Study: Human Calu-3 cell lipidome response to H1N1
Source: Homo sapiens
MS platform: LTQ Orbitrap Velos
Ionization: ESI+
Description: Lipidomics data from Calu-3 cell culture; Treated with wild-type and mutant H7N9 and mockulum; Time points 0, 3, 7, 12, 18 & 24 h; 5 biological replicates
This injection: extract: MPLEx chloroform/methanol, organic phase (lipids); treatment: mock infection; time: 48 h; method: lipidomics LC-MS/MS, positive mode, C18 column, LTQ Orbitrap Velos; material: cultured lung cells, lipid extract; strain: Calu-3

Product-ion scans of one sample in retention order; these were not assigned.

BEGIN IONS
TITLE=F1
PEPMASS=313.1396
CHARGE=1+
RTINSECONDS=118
111.1209 15
138.9761 14
153.2026 21
157.0927 14
159.1757 15
177.0771 14
183.0595 94
201.0265 77
205.1320 100
233.0448 44
235.0898 22
252.1284 18
253.1538 35
254.0588 19
255.8740 16
267.3315 40
272.0887 31
281.2722 27
282.8424 16
295.1047 83
296.0830 47
299.3575 14
END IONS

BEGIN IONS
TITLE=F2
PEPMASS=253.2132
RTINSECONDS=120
95.0845 5
109.1001 3
123.1154 4
138.9911 6
140.9891 7
211.9101 8
229.9207 100
235.2013 3
239.9162 32
253.2117 10
END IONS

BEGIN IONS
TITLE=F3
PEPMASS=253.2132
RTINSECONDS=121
157.0925 4
175.1166 3
177.1285 5
193.1434 11
195.0849 22
207.1145 12
209.1706 6
217.1682 40
225.1943 4
235.1061 100
END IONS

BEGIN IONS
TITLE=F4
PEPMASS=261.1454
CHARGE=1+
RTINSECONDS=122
95.0931 7
113.1026 5
120.9386 10
147.1937 5
151.1039 15
156.9823 14
163.1375 9
167.2005 6
173.0981 8
177.1301 9
189.2142 5
201.0307 4
205.0712 17
215.1172 8
215.8947 6
217.0717 45
217.9205 39
220.0879 19
225.1274 7
233.1257 21
234.2907 22
243.1509 100
END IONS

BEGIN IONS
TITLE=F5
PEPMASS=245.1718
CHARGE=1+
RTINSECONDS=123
129.1055 11
133.0930 13
135.0214 6
139.1444 8
171.1672 13
185.1037 11
189.1625 5
197.1830 6
203.9122 8
209.1956 11
227.1320 100
228.0020 17
END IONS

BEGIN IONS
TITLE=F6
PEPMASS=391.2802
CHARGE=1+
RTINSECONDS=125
71.0915 6
113.0241 28
148.9587 85
166.9369 22
260.9754 24
279.0786 100
END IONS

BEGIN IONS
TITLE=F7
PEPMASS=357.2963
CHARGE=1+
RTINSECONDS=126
115.0376 41
227.9224 16
237.9178 4
267.9645 31
287.0022 5
298.8426 4
316.8541 100
317.8566 6
326.8493 32
357.2938 3
END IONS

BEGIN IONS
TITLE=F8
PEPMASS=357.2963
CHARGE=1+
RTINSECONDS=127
113.0452 9
115.0061 30
132.9440 17
227.0016 19
245.0794 100
315.8936 5
316.8646 3
339.0408 8
340.0561 10
END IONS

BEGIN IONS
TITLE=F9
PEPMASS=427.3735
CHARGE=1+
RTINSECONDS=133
101.0586 42
111.0427 100
129.0530 63
147.0634 4
269.2059 6
END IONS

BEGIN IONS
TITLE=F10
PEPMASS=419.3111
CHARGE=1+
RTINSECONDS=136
127.1004 59
149.0717 11
275.0930 100
293.2069 47
356.8915 3
358.8552 6
359.9021 4
374.8220 4
378.9298 4
400.9724 12
402.0016 10
END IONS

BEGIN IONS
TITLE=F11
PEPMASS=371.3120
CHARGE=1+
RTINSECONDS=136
101.0586 44
111.0427 100
116.9667 4
129.0530 99
133.0838 4
138.9908 10
147.0632 17
195.0340 12
285.0063 13
315.3736 4
329.0825 4
330.9773 3
335.8638 4
355.0642 8
361.9589 5
END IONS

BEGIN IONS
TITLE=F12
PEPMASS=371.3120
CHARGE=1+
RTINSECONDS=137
111.0178 4
128.9785 22
147.0337 22
241.1147 28
259.0979 100
353.1416 4
355.1018 15
END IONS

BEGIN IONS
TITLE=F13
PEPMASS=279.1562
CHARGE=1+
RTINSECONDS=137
95.0844 16
109.1000 23
121.0998 18
133.0997 15
147.1150 12
149.0214 100
162.9479 11
175.2265 11
201.0434 17
229.9200 15
261.2166 18
263.2927 10
266.1238 9
END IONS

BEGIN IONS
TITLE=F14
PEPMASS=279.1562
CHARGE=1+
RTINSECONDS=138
148.9013 27
167.0545 14
204.9379 100
219.0339 3
237.8815 7
261.1358 24
END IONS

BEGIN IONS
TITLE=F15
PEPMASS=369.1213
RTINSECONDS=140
149.0429 3
327.0741 86
369.1206 100
END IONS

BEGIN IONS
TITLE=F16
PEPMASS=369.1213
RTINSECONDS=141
165.1376 3
206.9972 4
239.2747 3
281.0205 6
284.0403 6
289.2663 4
293.0065 5
295.1522 4
309.1235 9
313.2177 11
324.9879 8
327.0488 100
328.2014 6
342.0603 5
351.2846 24
352.2485 26
352.9949 3
END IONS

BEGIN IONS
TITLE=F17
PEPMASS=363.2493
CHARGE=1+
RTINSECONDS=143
99.1176 35
148.9343 25
247.0971 100
265.1951 23
305.2737 3
345.0811 16
346.0773 9
END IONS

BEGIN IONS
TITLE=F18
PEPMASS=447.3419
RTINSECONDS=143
129.0623 4
138.9909 9
143.8310 4
149.0213 22
150.8317 5
157.9858 4
179.0336 17
252.0727 4
294.3608 5
318.8527 17
328.8520 6
356.8948 22
358.8941 59
364.4379 4
389.7727 7
403.1170 4
407.7838 100
417.7783 27
END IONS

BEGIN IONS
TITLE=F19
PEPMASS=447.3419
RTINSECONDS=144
109.1016 4
141.0544 77
149.0203 12
166.9967 16
289.1239 100
297.7604 3
307.1861 67
331.7675 7
343.0404 11
358.8828 5
361.1434 5
366.8392 5
386.9833 7
404.9052 4
405.7375 6
406.9566 9
412.3399 7
419.1597 3
420.7025 8
429.0582 35
430.3307 11
431.1845 66
END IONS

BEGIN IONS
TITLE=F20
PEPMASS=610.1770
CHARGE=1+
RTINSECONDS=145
149.0429 18
221.0815 31
239.0920 12
266.9960 7
281.0475 15
285.0061 30
299.0581 17
344.9726 5
355.0654 100
400.9795 13
415.0317 10
418.9904 5
END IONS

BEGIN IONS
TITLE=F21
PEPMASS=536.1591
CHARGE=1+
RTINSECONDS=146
147.0638 5
149.0429 60
167.0531 12
221.0812 14
223.0605 12
227.9229 6
229.9200 3
239.0910 5
267.9639 6
269.9618 4
281.0476 100
299.0579 96
326.9619 10
341.0142 14
344.9725 21
355.0642 3
359.0234 17
407.7848 3
415.0315 56
503.0959 3
END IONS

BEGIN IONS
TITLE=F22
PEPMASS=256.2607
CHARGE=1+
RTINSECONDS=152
111.0223 5
124.0036 5
136.1265 3
154.1792 6
158.1247 4
181.0980 7
182.9894 6
185.1068 6
193.9709 3
196.1635 7
196.9257 5
210.1740 10
213.1276 8
213.8678 5
214.9484 60
216.1340 18
220.2204 23
221.2000 8
226.0240 5
238.2218 100
239.1794 33
240.0146 8
END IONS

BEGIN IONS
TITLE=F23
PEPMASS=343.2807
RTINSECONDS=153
202.8962 3
227.9224 3
229.9204 9
231.9193 7
240.2292 18
243.0949 5
280.8055 4
290.8033 3
302.8378 6
316.8547 18
318.8533 6
319.8552 12
320.8506 100
326.8529 4
329.8511 4
330.8465 27
END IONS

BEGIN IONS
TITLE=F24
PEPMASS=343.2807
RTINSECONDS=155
101.0917 5
118.9813 39
197.0370 3
219.2433 3
231.1003 100
240.2238 29
243.1954 19
262.9881 3
282.9858 7
287.1768 4
300.0371 4
301.1028 3
301.8596 6
302.8252 7
311.0516 5
324.9852 12
326.0404 11
END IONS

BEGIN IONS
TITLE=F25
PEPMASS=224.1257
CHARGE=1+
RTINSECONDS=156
91.0534 1
93.0689 12
105.0323 1
121.0634 16
165.0526 39
196.9628 1
224.1253 100
END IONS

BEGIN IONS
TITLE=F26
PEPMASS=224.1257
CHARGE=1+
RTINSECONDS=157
134.9962 5
162.1329 9
164.8163 40
178.0968 26
178.9925 6
180.2042 5
182.0740 8
183.0168 5
184.0155 7
188.0018 3
196.2293 19
206.1989 30
207.1372 100
207.9955 7
END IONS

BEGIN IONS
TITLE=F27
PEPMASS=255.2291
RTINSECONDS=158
123.0939 4
171.0867 7
185.1295 4
195.0676 16
199.2075 3
209.1499 6
210.0914 3
213.1424 4
214.0955 3
219.1530 20
227.0504 3
237.1136 100
238.1307 5
END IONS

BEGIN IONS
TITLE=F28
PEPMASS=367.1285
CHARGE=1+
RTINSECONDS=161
159.9917 100
208.0309 20
232.0358 5
308.9613 16
335.0819 20
340.0617 6
END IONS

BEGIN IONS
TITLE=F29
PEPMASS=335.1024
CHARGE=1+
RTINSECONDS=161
91.0532 8
114.0359 9
160.0406 92
176.0683 58
189.0668 18
217.0613 25
220.0399 6
289.0971 4
317.0919 4
335.1019 100
END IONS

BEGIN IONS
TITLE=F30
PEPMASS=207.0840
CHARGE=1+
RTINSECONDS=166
89.0359 58
117.0379 100
119.0489 14
135.0928 21
145.0333 80
147.1040 4
179.1185 13
189.0800 57
END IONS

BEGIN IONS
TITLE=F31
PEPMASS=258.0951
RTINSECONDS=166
104.1059 100
133.0631 4
184.0707 5
240.1560 10
END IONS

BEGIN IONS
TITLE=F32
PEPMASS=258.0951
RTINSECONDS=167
104.1221 100
133.1269 14
152.0449 5
156.2021 3
174.1771 4
179.0974 17
184.2061 3
186.2165 4
194.8194 4
196.2345 4
212.0724 9
215.9955 4
223.0238 22
230.0422 4
240.1483 61
241.1341 23
END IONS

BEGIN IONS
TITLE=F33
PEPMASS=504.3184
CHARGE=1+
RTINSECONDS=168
319.1053 6
375.1673 100
431.2287 65
487.2896 18
END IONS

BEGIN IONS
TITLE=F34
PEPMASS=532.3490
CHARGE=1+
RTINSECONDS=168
319.1053 4
375.1675 100
431.2289 82
487.2906 29
532.3476 5
END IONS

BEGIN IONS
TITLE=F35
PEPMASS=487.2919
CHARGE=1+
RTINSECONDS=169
319.1057 20
375.1678 100
431.2294 14
END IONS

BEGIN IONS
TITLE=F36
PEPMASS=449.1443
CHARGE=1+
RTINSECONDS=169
260.9889 9
337.0194 56
393.0816 100
449.1436 13
END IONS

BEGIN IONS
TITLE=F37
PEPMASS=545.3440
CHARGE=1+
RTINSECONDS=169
228.1447 14
342.2090 19
363.2849 10
400.4528 10
429.1485 11
453.3962 21
482.2133 22
485.1336 15
487.3413 22
500.4316 15
509.4088 10
510.5256 12
518.5023 25
519.3239 13
523.6791 30
525.1953 30
526.3337 14
527.2750 100
528.2996 23
530.2428 20
538.4603 14
541.1123 30
END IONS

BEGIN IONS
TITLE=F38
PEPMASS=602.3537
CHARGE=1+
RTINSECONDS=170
355.8101 8
372.2175 6
412.3133 6
413.1865 4
414.2982 12
415.3141 7
431.3025 14
439.2837 6
487.2926 100
507.3740 4
539.2543 10
554.6481 5
557.3016 7
566.3129 12
567.3434 29
575.4766 8
577.2466 9
583.4819 9
584.3328 68
585.3566 45
593.8017 13
595.8323 13
END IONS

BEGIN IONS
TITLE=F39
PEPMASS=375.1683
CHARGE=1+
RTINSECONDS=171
263.0439 69
319.1058 100
375.1681 38
END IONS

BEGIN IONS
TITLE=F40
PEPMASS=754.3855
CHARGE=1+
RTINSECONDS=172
93.8788 6
136.0600 100
138.0907 5
139.8718 5
207.0379 5
216.2153 5
268.1008 67
275.9175 5
283.8925 5
319.0877 7
337.0082 6
375.1519 13
376.1551 7
376.3625 5
416.1980 8
514.9055 6
END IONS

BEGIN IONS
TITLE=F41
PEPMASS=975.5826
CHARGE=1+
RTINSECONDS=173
319.1061 11
320.1085 9
375.1676 93
376.1708 100
377.1730 32
431.2295 30
432.2322 43
433.2349 18
487.2893 4
488.2961 5
489.3001 4
END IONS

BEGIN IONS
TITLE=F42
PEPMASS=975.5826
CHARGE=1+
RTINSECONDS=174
262.9987 6
319.0614 10
320.0533 7
375.1552 51
376.1561 48
377.1555 18
431.2182 34
432.2021 44
433.2333 19
487.2712 60
488.2818 100
489.2757 57
END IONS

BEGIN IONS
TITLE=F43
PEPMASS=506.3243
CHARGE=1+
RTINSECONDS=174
110.9116 3
121.9925 4
210.8665 3
216.9240 3
217.1249 3
234.2608 4
263.0357 4
275.7688 3
319.0950 6
320.1130 4
321.1126 7
334.0794 4
375.1407 5
375.1757 8
376.1715 69
376.2592 3
377.1740 100
393.0738 6
431.2117 6
432.2315 23
433.2353 68
489.2972 19
END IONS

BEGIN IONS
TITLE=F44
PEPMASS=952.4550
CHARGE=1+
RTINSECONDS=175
375.0024 3
466.2546 7
481.1011 3
487.3575 11
503.1537 4
504.2474 4
767.6315 5
865.5233 3
881.3081 3
893.1984 6
896.2946 12
897.2228 6
899.4265 4
907.4832 3
916.6572 11
917.6250 12
924.7169 6
933.4259 7
934.7227 42
935.4164 100
943.2946 6
944.6178 3
END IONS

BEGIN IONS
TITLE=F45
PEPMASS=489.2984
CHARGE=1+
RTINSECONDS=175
319.1043 9
320.1089 21
321.1113 22
375.1645 10
376.1712 68
377.1733 100
433.2345 10
END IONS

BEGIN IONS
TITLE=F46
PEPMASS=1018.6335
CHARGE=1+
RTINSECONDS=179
413.2525 9
533.2099 19
570.2952 13
597.5929 7
653.3335 8
660.5330 7
792.3097 9
854.6295 7
903.4548 11
916.1066 13
953.3975 21
958.6163 10
959.8065 15
962.7507 24
963.4886 18
974.1758 19
982.2791 10
986.3346 24
1000.7301 100
1001.6267 50
1003.8088 11
1011.8271 7
END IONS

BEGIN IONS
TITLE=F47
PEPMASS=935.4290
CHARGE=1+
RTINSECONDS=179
319.1318 5
375.1424 41
431.1859 34
449.1890 4
487.2862 100
917.2379 9
END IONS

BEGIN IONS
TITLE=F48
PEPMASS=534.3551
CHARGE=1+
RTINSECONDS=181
320.1074 4
321.1110 5
375.1645 20
376.1707 74
377.1730 100
431.2282 4
432.2315 33
433.2349 84
478.1215 3
488.2971 3
489.2969 28
534.3512 4
END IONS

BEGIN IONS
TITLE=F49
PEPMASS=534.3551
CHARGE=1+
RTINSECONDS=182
432.1638 8
433.2555 21
488.3406 16
489.3270 100
END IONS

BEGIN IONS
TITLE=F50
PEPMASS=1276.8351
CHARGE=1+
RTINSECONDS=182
718.7744 17
894.5648 33
898.7700 31
926.9636 11
1227.9856 20
1230.3663 57
1257.9005 100
1258.8452 56
END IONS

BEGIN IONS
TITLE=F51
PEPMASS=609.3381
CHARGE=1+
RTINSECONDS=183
135.9914 21
289.2733 15
367.2107 27
397.8645 28
467.4788 14
468.4605 19
487.3808 21
511.5624 23
535.1577 36
537.3506 12
547.5125 20
551.3355 80
553.1774 54
563.1744 12
564.2581 20
565.4475 18
567.4916 37
577.2770 30
579.1960 28
582.1791 20
592.2794 45
600.1027 100
END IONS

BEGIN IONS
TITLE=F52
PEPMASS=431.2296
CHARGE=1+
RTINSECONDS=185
98.9830 12
263.0434 9
319.1050 51
375.1670 100
END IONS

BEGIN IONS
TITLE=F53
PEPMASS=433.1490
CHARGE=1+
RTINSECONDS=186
91.0531 1
98.9831 8
133.0839 1
133.0995 1
147.1150 12
151.0134 1
159.0185 1
159.0782 1
161.1306 1
163.0138 1
189.1611 2
208.9505 1
210.9479 1
215.1403 3
223.0485 3
226.9840 2
244.9943 18
279.1112 3
321.0246 8
377.0872 13
377.1756 2
433.1488 100
END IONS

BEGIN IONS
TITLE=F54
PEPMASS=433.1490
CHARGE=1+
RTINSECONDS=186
215.1989 8
222.9806 7
244.8634 14
279.0346 22
321.0397 30
322.9833 4
376.1035 9
377.0749 100
378.2755 3
415.2353 5
416.2860 14
424.8852 3
END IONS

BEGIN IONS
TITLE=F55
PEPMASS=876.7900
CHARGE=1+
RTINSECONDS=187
95.0845 15
97.1001 7
109.1000 11
111.1157 5
121.0997 7
123.1152 5
135.1153 6
137.1306 4
149.1308 3
239.2339 5
247.2387 5
265.2492 16
549.4812 4
575.4965 4
577.5110 100
603.5264 45
605.5393 4
END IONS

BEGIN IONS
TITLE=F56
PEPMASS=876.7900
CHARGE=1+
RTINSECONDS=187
549.5355 5
575.5366 7
577.5255 100
579.7585 3
603.4759 40
605.6440 5
858.4197 3
859.6812 18
END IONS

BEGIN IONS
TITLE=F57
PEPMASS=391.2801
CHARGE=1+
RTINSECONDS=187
114.0900 15
149.0214 100
167.0318 6
374.0433 15
END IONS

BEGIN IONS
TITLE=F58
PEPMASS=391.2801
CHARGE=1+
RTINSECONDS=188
113.0767 29
114.0641 4
148.9655 100
167.0121 16
261.1212 30
275.2110 6
279.0886 88
281.2889 4
331.1909 4
340.3282 6
345.2221 3
347.2022 4
348.8067 19
355.3586 4
363.3242 3
373.2316 33
374.0671 65
382.0437 33
382.8858 6
END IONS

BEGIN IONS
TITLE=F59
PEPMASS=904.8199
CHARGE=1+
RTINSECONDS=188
93.0691 18
95.0845 100
97.1001 40
107.0844 19
109.0998 54
111.1154 25
121.0998 39
123.1157 29
135.1152 40
137.1300 11
149.1309 15
151.1459 9
184.0721 14
265.2495 27
313.2687 8
375.1511 8
379.7630 6
577.5128 27
603.5269 20
605.5395 66
631.5553 24
638.1535 7
END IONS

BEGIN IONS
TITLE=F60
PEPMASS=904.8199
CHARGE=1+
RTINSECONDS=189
577.5650 43
579.7125 4
602.9241 5
603.5603 46
604.6155 15
605.5802 100
631.5820 24
633.6116 4
638.1388 7
886.6665 3
887.7534 28
888.4790 3
END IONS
